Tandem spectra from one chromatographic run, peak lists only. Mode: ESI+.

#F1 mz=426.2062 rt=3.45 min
84.040;3.7, 86.093;8.4, 110.069;3.1,
116.068;2.8, 120.077;7.9, 126.091;5.0,
130.086;2.8, 138.089;2.6, 143.116;3.2,
159.092;3.7, 162.090;3.6, 180.100;100.0,
181.102;8.7, 197.127;2.9, 199.180;4.8,
225.107;2.4, 245.186;2.7, 298.209;3.2,
305.185;50.8, 306.188;13.0, 424.193;7.3,
426.207;3.6

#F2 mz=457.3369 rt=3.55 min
86.094;100.0, 120.077;28.0, 132.100;11.0,
143.115;17.9, 183.148;24.1, 185.166;31.1,
189.123;12.8, 199.180;91.1, 201.123;15.5,
211.143;16.8, 213.160;50.3, 215.140;37.0,
227.174;83.5, 229.152;15.8, 231.168;79.6,
245.185;79.3, 263.139;11.6, 326.247;25.8,
340.258;41.5, 455.225;13.1, 455.323;33.3,
457.341;92.2

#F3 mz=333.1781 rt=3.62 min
86.094;8.0, 133.085;3.7, 138.057;6.6,
143.087;5.4, 143.116;5.6, 147.114;3.9,
148.119;3.8, 165.071;4.4, 166.081;4.6,
188.059;4.1, 190.126;4.6, 201.123;4.3,
215.139;8.3, 216.100;11.4, 218.123;6.3,
235.142;3.9, 236.124;37.5, 237.136;4.6,
267.169;5.6, 313.179;7.6, 331.265;8.6,
333.180;100.0

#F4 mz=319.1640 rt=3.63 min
86.094;7.2, 120.080;4.7, 134.059;8.6,
135.067;8.3, 148.073;63.8, 149.081;5.1,
166.086;100.0, 167.087;16.9, 178.082;5.7,
194.082;58.6, 216.037;4.4, 253.001;4.5,
259.142;5.2, 273.162;18.5, 274.161;6.4,
283.104;7.7, 291.170;24.6, 301.119;9.4,
301.154;58.2, 302.162;12.6, 317.209;4.8,
319.166;73.4

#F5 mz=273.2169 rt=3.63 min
86.094;100.0, 87.097;9.8, 112.115;13.0,
139.074;7.9, 141.100;7.9, 146.092;7.6,
160.133;78.2, 161.133;15.2, 170.057;13.6,
186.112;8.9, 200.194;13.9, 204.106;10.1,
226.110;8.5, 228.181;13.9, 229.165;8.5,
231.125;7.9, 232.131;11.7, 235.100;7.9,
240.121;7.9, 259.068;10.8, 270.124;15.2,
273.218;75.0

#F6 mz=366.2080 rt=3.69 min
86.092;27.8, 101.068;21.3, 120.077;59.3,
130.063;23.6, 132.101;25.0, 209.137;22.7,
215.141;100.0, 216.139;20.8, 231.109;44.4,
233.126;27.3, 242.154;26.4, 248.141;19.9,
253.196;31.0, 254.208;32.9, 259.186;21.3,
271.204;31.5, 299.166;39.4, 329.215;31.0,
330.218;19.0, 362.208;37.0, 364.170;21.3,
364.661;22.2

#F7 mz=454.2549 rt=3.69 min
86.093;44.2, 116.069;28.8, 120.078;73.0,
129.101;21.2, 159.090;17.3, 175.116;13.4,
183.149;11.9, 185.162;20.3, 199.181;12.8,
213.158;16.6, 233.165;39.6, 245.185;31.1,
261.160;55.5, 324.181;100.0, 324.679;59.9,
325.179;17.9, 326.243;16.1, 380.720;22.4,
433.327;14.2, 437.213;22.1, 452.221;17.2,
454.255;33.3

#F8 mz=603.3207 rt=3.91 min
86.094;61.3, 120.079;100.0, 129.100;44.9,
159.089;39.0, 160.094;28.9, 173.135;21.4,
186.125;20.5, 201.113;31.2, 209.138;20.5,
215.138;34.8, 217.137;24.4, 229.152;35.1,
237.131;28.6, 318.174;21.4, 331.196;20.5,
472.225;27.4, 560.977;22.0, 599.837;30.1,
600.316;20.5, 600.358;27.7, 601.804;23.2,
603.317;51.5

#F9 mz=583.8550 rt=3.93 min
86.094;35.8, 120.078;37.3, 129.100;20.9,
130.064;24.6, 136.072;22.2, 171.147;24.4,
187.108;14.9, 199.144;36.9, 228.135;24.6,
229.100;15.8, 247.143;18.0, 261.086;16.0,
342.203;22.4, 428.243;37.3, 428.739;14.7,
484.790;19.4, 485.289;28.6, 580.833;20.5,
581.322;19.3, 581.357;17.2, 582.351;20.4,
583.853;100.0

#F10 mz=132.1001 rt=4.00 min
86.093;100.0, 87.099;5.5, 90.945;7.7,
107.023;9.2, 113.961;31.0, 132.099;88.0

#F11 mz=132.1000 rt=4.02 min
86.094;100.0, 107.033;7.9, 113.962;15.5,
115.041;11.9, 132.101;60.9

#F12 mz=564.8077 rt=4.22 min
86.092;34.8, 101.067;13.2, 120.078;71.8,
121.083;12.0, 129.100;19.5, 136.073;34.6,
144.079;12.7, 159.090;26.3, 173.126;20.2,
215.136;30.6, 272.170;14.1, 277.117;12.0,
300.166;13.2, 363.207;13.4, 432.211;13.6,
498.350;14.1, 544.282;17.9, 560.099;12.5,
561.893;12.7, 562.309;25.9, 562.915;13.9,
564.815;100.0

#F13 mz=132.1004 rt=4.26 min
86.094;100.0, 87.095;6.5, 132.100;83.0

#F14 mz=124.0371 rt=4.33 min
81.068;8.3, 102.966;5.7, 124.040;100.0

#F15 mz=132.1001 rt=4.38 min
86.093;71.0, 113.965;5.5, 132.100;100.0

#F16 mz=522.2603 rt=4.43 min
86.094;50.4, 104.050;65.9, 120.078;60.3,
129.100;57.5, 158.089;21.4, 175.085;21.4,
175.120;25.8, 181.097;23.8, 187.144;20.2,
221.129;28.2, 255.148;22.6, 285.128;20.2,
407.227;25.4, 425.722;32.5, 427.200;21.0,
474.275;35.7, 499.293;23.0, 516.032;29.0,
519.305;36.9, 520.297;36.5, 520.370;35.7,
522.259;100.0

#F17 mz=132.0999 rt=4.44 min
86.093;72.1, 87.094;6.7, 113.966;7.7,
132.101;100.0

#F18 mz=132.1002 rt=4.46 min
86.093;74.9, 112.025;9.2, 122.017;4.8,
132.101;100.0

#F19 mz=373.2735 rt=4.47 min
107.083;4.7, 133.098;4.1, 135.115;4.8,
147.118;5.8, 151.107;3.0, 159.112;4.9,
169.098;3.6, 181.119;3.2, 199.143;3.8,
201.166;4.0, 213.163;6.2, 214.165;4.9,
231.171;3.9, 247.169;3.0, 313.208;3.8,
337.241;4.1, 355.264;100.0, 356.266;17.4,
357.268;4.0, 371.220;3.3, 371.257;3.9,
373.276;54.0

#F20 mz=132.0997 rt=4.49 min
80.991;6.1, 86.094;95.1, 87.097;10.7,
98.020;7.0, 132.100;100.0

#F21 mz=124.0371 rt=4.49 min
99.946;2.6, 116.939;5.9, 124.037;100.0

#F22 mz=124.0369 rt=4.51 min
122.066;4.9, 124.038;100.0

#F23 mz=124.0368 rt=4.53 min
84.040;4.6, 102.968;5.1, 105.032;7.8,
106.022;4.4, 124.038;100.0

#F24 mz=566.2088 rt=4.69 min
84.077;8.7, 109.846;5.5, 120.079;7.2,
167.079;6.8, 371.263;7.5, 409.215;5.7,
427.215;30.4, 428.207;10.7, 445.224;38.9,
446.229;6.8, 463.235;16.1, 497.255;8.0,
499.261;6.5, 525.187;17.8, 527.186;5.2,
543.193;100.0, 544.198;13.0, 545.172;8.1,
546.202;5.2, 563.307;7.7, 563.357;8.3,
564.367;7.7

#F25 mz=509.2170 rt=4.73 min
86.095;26.8, 157.129;9.3, 215.138;10.2,
327.161;8.5, 332.255;8.5, 335.236;8.9,
355.266;35.3, 356.263;17.2, 373.271;22.4,
374.267;16.4, 408.317;7.9, 411.250;100.0,
412.253;27.2, 413.266;65.6, 414.286;11.6,
429.261;54.2, 430.259;14.9, 460.799;8.1,
506.291;8.3, 507.166;8.1, 507.251;10.4,
509.211;12.0

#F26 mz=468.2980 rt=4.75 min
84.079;21.6, 86.095;41.8, 125.094;19.0,
129.100;30.4, 152.141;19.6, 197.165;14.8,
256.146;11.4, 265.240;13.9, 273.168;11.1,
284.122;34.7, 293.220;12.5, 300.160;17.6,
355.216;13.6, 397.208;20.5, 397.753;12.5,
411.760;25.6, 431.282;17.0, 454.304;77.3,
454.802;69.6, 455.393;11.6, 466.287;15.6,
468.301;100.0

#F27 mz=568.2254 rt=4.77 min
391.200;3.0, 393.210;19.1, 394.213;4.3,
411.219;48.4, 412.222;13.1, 429.232;25.1,
430.239;9.4, 447.243;24.7, 448.249;5.4,
465.250;8.4, 466.259;2.7, 491.176;6.1,
509.188;9.8, 510.179;3.5, 527.135;2.7,
527.200;55.7, 528.201;15.2, 529.202;7.6,
545.208;100.0, 546.210;20.6, 547.208;15.6,
563.219;3.2

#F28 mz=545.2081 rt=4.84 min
129.099;18.3, 145.098;23.2, 215.122;19.5,
328.196;15.9, 355.260;45.5, 373.299;15.9,
393.207;27.6, 409.186;29.3, 411.223;60.5,
415.222;19.1, 428.204;20.3, 429.238;50.8,
429.304;69.9, 430.210;17.9, 430.301;16.7,
447.242;27.2, 487.231;15.4, 527.200;56.1,
528.200;33.7, 529.285;18.7, 543.313;18.7,
545.211;100.0

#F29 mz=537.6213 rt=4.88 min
86.094;17.9, 129.100;32.8, 136.074;49.5,
141.104;9.0, 156.100;9.0, 175.117;22.5,
183.110;8.5, 189.085;15.1, 201.122;100.0,
202.125;8.1, 217.082;15.7, 229.117;27.7,
249.160;10.0, 251.102;14.4, 279.096;8.2,
355.268;8.2, 405.208;14.6, 518.288;19.5,
531.615;25.5, 531.952;17.4, 532.281;11.4,
537.623;41.2

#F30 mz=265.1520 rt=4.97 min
95.081;38.7, 121.038;40.0, 153.026;40.0,
181.103;46.7, 183.094;40.0, 191.033;45.3,
195.097;41.3, 196.089;40.0, 201.117;37.3,
204.099;42.7, 206.119;64.0, 209.180;44.0,
215.117;94.7, 216.118;52.0, 221.089;45.3,
224.124;42.7, 224.895;44.0, 231.110;37.3,
233.130;100.0, 236.153;62.6, 253.065;40.0,
263.152;85.4

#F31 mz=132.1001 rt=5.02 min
86.071;7.6, 86.093;87.5, 87.093;3.5,
113.961;10.0, 121.030;5.1, 132.100;100.0

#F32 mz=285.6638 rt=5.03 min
81.067;8.5, 145.102;9.2, 161.130;7.7,
171.088;11.8, 187.106;9.2, 197.109;13.3,
201.045;8.4, 203.101;18.7, 206.115;14.1,
215.118;35.7, 217.071;8.0, 224.125;100.0,
233.128;16.4, 234.132;10.8, 242.130;40.2,
251.138;37.9, 253.105;8.4, 254.145;10.0,
260.147;51.7, 263.152;30.0, 269.101;13.3,
272.157;70.5

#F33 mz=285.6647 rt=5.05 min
145.108;6.8, 155.085;6.8, 161.130;7.7,
163.072;9.3, 169.073;7.7, 170.078;8.1,
178.096;11.2, 185.133;9.9, 190.094;11.2,
191.100;8.3, 200.117;8.4, 206.117;31.7,
215.117;45.8, 224.126;100.0, 233.128;51.1,
242.136;26.3, 251.141;61.9, 260.146;62.7,
263.150;23.0, 271.120;11.6, 272.155;50.7,
274.152;11.9

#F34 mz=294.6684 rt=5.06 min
91.056;35.4, 121.098;63.4, 124.086;35.4,
131.973;82.9, 150.879;42.7, 152.997;37.8,
154.989;46.3, 183.113;35.4, 186.063;37.8,
186.935;42.7, 193.125;51.2, 206.037;41.5,
214.100;100.0, 220.159;42.7, 223.103;48.8,
233.060;42.7, 242.137;40.2, 246.056;37.8,
253.202;39.0, 260.153;36.6, 263.144;40.2,
282.162;41.5

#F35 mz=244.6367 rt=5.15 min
79.051;8.4, 105.069;8.1, 116.036;11.7,
118.944;8.1, 123.111;7.8, 149.092;7.8,
159.114;9.3, 161.127;8.4, 169.097;9.6,
183.114;8.1, 184.092;11.4, 200.115;20.7,
206.121;10.5, 209.125;9.6, 215.123;37.7,
219.099;8.1, 224.123;57.5, 226.215;7.8,
227.182;8.7, 233.129;100.0, 236.139;15.6,
242.140;48.5

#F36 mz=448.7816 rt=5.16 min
105.071;19.5, 159.113;38.4, 161.130;15.3,
307.082;11.8, 355.259;40.4, 356.274;23.3,
373.271;31.0, 391.286;20.3, 401.250;41.9,
410.263;36.3, 410.722;12.1, 410.755;16.5,
411.199;12.7, 414.293;22.1, 421.263;15.3,
428.270;18.0, 428.431;12.1, 429.237;56.3,
437.275;77.0, 437.768;18.6, 446.284;15.6,
447.243;100.0

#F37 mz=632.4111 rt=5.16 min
86.094;11.9, 145.098;8.7, 161.136;10.1,
195.132;8.2, 219.142;9.6, 337.249;11.7,
355.262;52.0, 356.267;16.9, 373.196;9.5,
373.279;27.8, 374.274;12.5, 388.718;7.9,
411.219;18.8, 429.232;36.0, 447.239;77.5,
465.251;43.3, 466.253;21.0, 614.402;13.2,
614.905;13.5, 629.349;9.0, 630.360;15.4,
632.414;100.0

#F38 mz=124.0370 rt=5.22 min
78.030;4.7, 124.038;100.0

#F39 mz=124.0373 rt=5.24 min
80.046;9.8, 124.036;100.0

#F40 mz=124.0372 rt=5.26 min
81.071;5.6, 113.956;3.1, 116.974;3.7,
124.038;100.0

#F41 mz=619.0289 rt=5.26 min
84.080;14.5, 86.094;40.8, 121.082;14.5,
159.077;50.2, 181.065;16.9, 215.106;17.3,
258.106;22.7, 272.153;15.3, 286.139;27.1,
343.203;19.2, 355.261;18.8, 359.153;15.3,
371.258;22.7, 383.205;17.3, 412.173;18.0,
413.744;15.7, 455.835;19.2, 479.312;17.3,
507.284;22.7, 548.285;15.3, 617.350;15.7,
619.026;100.0

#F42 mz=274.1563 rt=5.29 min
81.068;9.6, 85.060;11.8, 95.087;14.7,
149.129;10.4, 177.099;8.6, 183.083;9.4,
194.115;7.8, 196.136;9.4, 196.242;8.0,
200.110;9.6, 201.165;9.9, 215.122;17.7,
216.120;8.0, 220.130;13.1, 224.126;100.0,
227.125;9.1, 233.128;38.0, 235.113;8.0,
254.145;10.4, 260.150;8.8, 269.106;8.8,
272.152;7.8

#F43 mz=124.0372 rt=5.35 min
84.039;4.8, 124.038;100.0

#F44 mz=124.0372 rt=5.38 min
80.048;5.6, 124.037;100.0

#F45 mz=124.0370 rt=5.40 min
113.959;4.3, 124.039;100.0

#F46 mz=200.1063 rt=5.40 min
81.069;13.3, 106.060;5.7, 108.039;5.4,
109.049;23.2, 116.980;9.6, 131.081;7.2,
139.999;13.5, 140.959;6.3, 158.001;7.5,
158.041;9.9, 158.931;6.9, 178.016;6.9,
195.970;6.0, 200.104;100.0

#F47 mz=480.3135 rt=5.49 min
75.024;17.7, 92.051;13.8, 147.072;9.5,
159.116;9.5, 199.154;9.2, 211.149;10.4,
317.173;27.3, 317.224;11.5, 335.189;63.2,
335.237;30.7, 336.193;10.2, 336.225;9.9,
353.198;70.4, 353.250;16.0, 354.202;14.1,
355.272;10.4, 426.284;10.7, 427.287;10.6,
444.295;26.0, 462.306;100.0, 463.302;18.3,
480.317;85.6

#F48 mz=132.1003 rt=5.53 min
86.093;100.0, 87.098;15.7, 90.944;9.2,
113.962;5.1, 121.964;7.8, 132.099;83.6

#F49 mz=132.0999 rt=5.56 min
86.093;99.1, 87.963;4.4, 112.029;7.1,
126.999;4.2, 132.101;100.0

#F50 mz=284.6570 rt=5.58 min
147.111;19.0, 167.046;19.0, 190.091;27.2,
196.097;29.2, 214.084;24.5, 215.139;32.0,
218.116;20.4, 223.115;100.0, 223.998;20.4,
224.122;38.1, 232.126;37.4, 233.131;40.1,
241.129;59.9, 242.280;27.9, 243.175;21.1,
251.787;23.8, 253.131;51.0, 259.110;21.1,
259.138;60.5, 262.145;61.9, 265.073;32.6,
271.147;70.1

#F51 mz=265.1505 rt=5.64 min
109.106;9.1, 117.064;11.3, 147.118;15.1,
170.077;23.5, 176.076;23.3, 189.046;10.1,
201.162;12.0, 206.116;10.3, 209.048;12.7,
215.122;45.1, 219.167;13.0, 224.123;100.0,
225.129;12.2, 233.129;37.9, 241.125;13.4,
242.133;59.2, 250.127;12.7, 251.138;30.4,
253.110;10.8, 254.145;62.1, 254.277;9.1,
263.152;63.1

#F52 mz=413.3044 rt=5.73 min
133.099;9.4, 140.116;8.2, 147.122;8.2,
149.103;7.7, 151.157;7.5, 171.113;11.9,
173.130;17.2, 189.125;7.5, 279.154;16.2,
299.256;7.5, 319.243;9.0, 353.164;9.0,
353.188;9.2, 357.277;7.5, 377.233;10.4,
393.301;7.5, 395.296;39.5, 396.287;9.2,
397.306;8.7, 411.224;9.0, 411.262;13.3,
413.306;100.0

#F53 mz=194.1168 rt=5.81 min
108.958;8.2, 117.994;8.6, 120.080;9.2,
130.991;4.1, 135.046;34.6, 135.118;7.2,
152.080;4.1, 153.910;8.6, 164.982;6.5,
165.010;4.1, 177.048;6.8, 183.127;9.9,
194.119;100.0

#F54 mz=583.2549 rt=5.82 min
131.080;5.2, 174.070;4.7, 209.108;10.5,
283.108;6.6, 296.231;6.2, 297.124;45.1,
298.129;9.7, 299.141;6.6, 335.192;15.4,
389.175;5.0, 409.221;8.1, 427.231;6.6,
451.227;4.9, 484.244;5.4, 487.260;7.3,
491.205;6.6, 503.134;5.0, 574.531;5.9,
580.343;5.1, 581.335;7.2, 581.362;5.5,
583.257;100.0

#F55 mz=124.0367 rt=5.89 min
123.051;11.2, 123.085;10.4, 123.960;3.3,
124.038;100.0, 124.084;10.4

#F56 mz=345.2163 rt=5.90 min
119.082;4.5, 139.074;4.3, 146.059;20.7,
147.054;14.5, 155.116;4.5, 175.086;5.1,
202.083;4.7, 207.052;4.5, 217.069;6.2,
219.133;4.7, 240.232;10.3, 268.119;4.9,
284.197;4.9, 285.197;35.7, 290.237;7.1,
301.226;14.3, 305.180;4.5, 310.327;5.8,
323.661;5.5, 324.182;7.3, 328.199;5.5,
345.218;100.0

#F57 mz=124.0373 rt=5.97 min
112.030;4.8, 113.031;6.8, 124.037;100.0

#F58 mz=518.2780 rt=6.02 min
319.175;13.6, 323.196;13.3, 383.329;26.9,
395.226;21.6, 396.227;15.2, 401.351;14.1,
413.231;44.0, 414.236;27.1, 429.241;18.8,
431.244;100.0, 432.245;24.4, 449.260;91.9,
450.265;48.5, 465.255;25.2, 467.267;65.9,
468.268;36.8, 493.248;44.6, 494.241;16.6,
495.224;16.9, 495.261;96.7, 496.259;30.5,
499.311;16.3

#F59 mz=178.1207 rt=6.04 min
119.045;6.7, 130.086;8.7, 131.001;20.2,
138.050;7.1, 143.978;6.7, 149.006;10.7,
149.089;8.7, 159.003;9.9, 159.115;11.5,
178.121;100.0

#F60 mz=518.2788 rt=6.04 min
129.098;9.8, 132.109;10.3, 396.234;19.2,
401.339;10.5, 411.168;11.5, 413.235;24.8,
414.242;16.6, 431.243;50.9, 432.257;16.6,
447.245;21.0, 449.260;35.3, 467.265;27.6,
468.271;8.9, 470.794;9.6, 493.244;12.9,
495.258;100.0, 496.274;18.9, 513.273;10.7,
513.659;8.9, 515.307;11.0, 515.376;11.5,
516.299;15.9

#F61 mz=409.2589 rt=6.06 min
83.080;9.1, 115.070;7.0, 128.061;7.0,
161.131;10.4, 185.090;9.6, 259.178;7.4,
271.193;11.1, 271.225;24.3, 304.216;9.1,
320.290;7.7, 335.244;10.0, 339.211;9.8,
354.252;14.3, 361.148;10.0, 371.264;11.1,
381.043;8.7, 389.237;7.4, 389.268;12.1,
391.281;11.1, 392.265;8.9, 407.283;8.7,
409.258;100.0

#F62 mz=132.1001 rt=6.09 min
86.094;100.0, 87.093;11.4, 109.024;6.2,
112.016;6.9, 113.961;4.1, 122.019;12.7,
126.994;5.2, 132.100;97.0

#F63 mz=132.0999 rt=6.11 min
86.093;100.0, 99.000;4.2, 113.961;20.1,
121.033;6.2, 132.101;76.9

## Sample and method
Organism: Mus musculus
Mass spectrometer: maXis
Time: 11 months
Extract: ethanol-water (9:1)
Genotype: Iga knockout
Antibiotics: none
Strain: C57Bl/6
Method: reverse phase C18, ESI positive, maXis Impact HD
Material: feces
Health: NASH, HCC, no IgA
Treatment: high-fat diet
Data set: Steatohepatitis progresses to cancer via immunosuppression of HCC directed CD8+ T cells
